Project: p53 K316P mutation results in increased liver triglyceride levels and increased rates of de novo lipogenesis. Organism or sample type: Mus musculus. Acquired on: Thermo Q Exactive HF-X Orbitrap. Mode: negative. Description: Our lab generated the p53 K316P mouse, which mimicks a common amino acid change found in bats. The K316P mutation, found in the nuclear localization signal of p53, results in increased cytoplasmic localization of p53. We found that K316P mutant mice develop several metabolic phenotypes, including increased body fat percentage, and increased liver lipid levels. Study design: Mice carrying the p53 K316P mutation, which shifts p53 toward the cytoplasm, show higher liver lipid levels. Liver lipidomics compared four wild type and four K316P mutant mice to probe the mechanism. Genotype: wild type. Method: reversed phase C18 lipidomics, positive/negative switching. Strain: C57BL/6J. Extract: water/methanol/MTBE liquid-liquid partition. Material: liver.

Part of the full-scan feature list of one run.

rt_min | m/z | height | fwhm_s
4.95 | 442.0716 | 8.2e4 | 13
4.95 | 459.0265 | 7.9e4 | 12
4.95 | 250.9948 | 7.4e4 | 19
4.95 | 476.9985 | 7.3e4 | 16
4.97 | 548.2985 | 7.6e5 | 13
4.97 | 580.2350 | 5.2e5 | 16
4.97 | 460.3473 | 3.2e5 | 12
4.97 | 405.1063 | 3.1e5 | 14
4.97 | 570.2069 | 2.1e5 | 10
4.97 | 396.2183 | 2.0e5 | 21
4.97 | 983.6098 | 2.0e5 | 7
4.97 | 643.4838 | 1.7e5 | 14
4.97 | 538.2687 | 1.4e5 | 10
4.97 | 843.0666 | 1.3e5 | 33
4.97 | 415.0012 | 1.2e5 | 21
4.97 | 492.9914 | 1.2e5 | 64
4.97 | 385.0106 | 1.2e5 | 34
4.97 | 1216.8310 | 1.1e5 | 39
4.97 | 485.3518 | 1.0e5 | 8
4.97 | 668.4860 | 9.5e4 | 9
4.97 | 374.9881 | 9.4e4 | 14
4.97 | 313.0096 | 8.6e4 | 13
4.97 | 437.0228 | 8.1e4 | 19
4.97 | 444.9916 | 7.8e4 | 14
4.97 | 281.0021 | 7.7e4 | 13
4.97 | 308.9978 | 7.5e4 | 26
4.97 | 259.0006 | 7.3e4 | 11
5.00 | 407.1030 | 1.7e5 | 11
5.00 | 809.6396 | 1.7e5 | 14
5.00 | 670.5023 | 1.5e5 | 6
5.00 | 469.0291 | 1.2e5 | 23
5.00 | 505.0112 | 1.1e5 | 48
5.00 | 654.5078 | 1.1e5 | 13
5.00 | 733.6535 | 9.7e4 | 9
5.02 | 506.3255 | 1.8e5 | 10
5.02 | 296.9968 | 1.3e5 | 19
5.02 | 418.9946 | 1.2e5 | 19
5.02 | 487.0205 | 1.1e5 | 21
5.02 | 551.0335 | 1.0e5 | 13
5.02 | 641.4673 | 9.9e4 | 19
5.02 | 497.0238 | 7.1e4 | 11
5.02 | 422.9888 | 6.8e4 | 11
5.02 | 214.9933 | 6.4e4 | 11
5.05 | 441.2037 | 7.9e5 | 17
5.05 | 863.5071 | 2.2e5 | 15
5.05 | 264.9907 | 1.1e5 | 70
5.05 | 475.0007 | 1.1e5 | 18
5.05 | 411.0069 | 1.0e5 | 17
5.05 | 278.9870 | 8.3e4 | 20
5.05 | 497.0044 | 7.3e4 | 9
5.07 | 449.3753 | 2.8e5 | 28
5.07 | 487.1943 | 1.6e5 | 12
5.07 | 630.3439 | 1.5e5 | 14
5.07 | 379.0008 | 1.1e5 | 16
5.07 | 331.0002 | 1.0e5 | 20
5.07 | 350.1258 | 9.4e4 | 9
5.07 | 456.9928 | 9.2e4 | 11
5.07 | 373.0102 | 9.0e4 | 13
5.07 | 416.9976 | 8.7e4 | 27
5.09 | 604.3442 | 1.9e5 | 5
5.09 | 485.0047 | 1.2e5 | 18
5.09 | 387.0258 | 9.5e4 | 22
5.09 | 318.9821 | 8.6e4 | 10
5.09 | 511.0201 | 8.3e4 | 14
5.09 | 555.0079 | 7.6e4 | 17
5.09 | 355.0007 | 5.9e4 | 10
5.11 | 405.0166 | 1.1e5 | 28
5.11 | 363.0066 | 9.4e4 | 18
5.11 | 396.9908 | 8.8e4 | 8
5.11 | 495.0076 | 8.7e4 | 22
5.11 | 468.9917 | 8.5e4 | 14
5.11 | 442.9947 | 7.9e4 | 10
5.11 | 449.0043 | 7.3e4 | 17
5.13 | 1265.9816 | 1.3e5 | 43
5.13 | 305.0024 | 8.7e4 | 12
5.15 | 473.0045 | 1.2e5 | 49
5.15 | 863.6123 | 1.0e5 | 11
5.15 | 530.9884 | 8.4e4 | 9
5.17 | 246.9999 | 9.1e4 | 27
5.20 | 403.0009 | 9.1e4 | 20
5.20 | 399.0068 | 8.0e4 | 22
5.22 | 398.9875 | 9.5e4 | 17
5.22 | 464.9981 | 9.3e4 | 14
5.22 | 361.0097 | 8.9e4 | 13
5.24 | 431.0126 | 1.0e5 | 13
5.24 | 525.0178 | 9.9e4 | 10
5.24 | 320.9975 | 7.3e4 | 10
5.26 | 485.2796 | 1.3e5 | 27
5.26 | 248.9959 | 1.1e5 | 19
5.28 | 374.9884 | 1.2e5 | 21
5.28 | 218.7727 | 1.1e5 | 16
5.28 | 519.0262 | 9.5e4 | 23
5.28 | 276.9914 | 8.4e4 | 13
5.28 | 365.0041 | 8.3e4 | 14
5.28 | 346.9940 | 7.7e4 | 8
5.28 | 382.9954 | 6.6e4 | 6
5.30 | 339.0074 | 9.9e4 | 18
5.30 | 452.9978 | 8.2e4 | 20
5.30 | 386.9879 | 6.7e4 | 9
5.32 | 380.9974 | 1.4e5 | 32
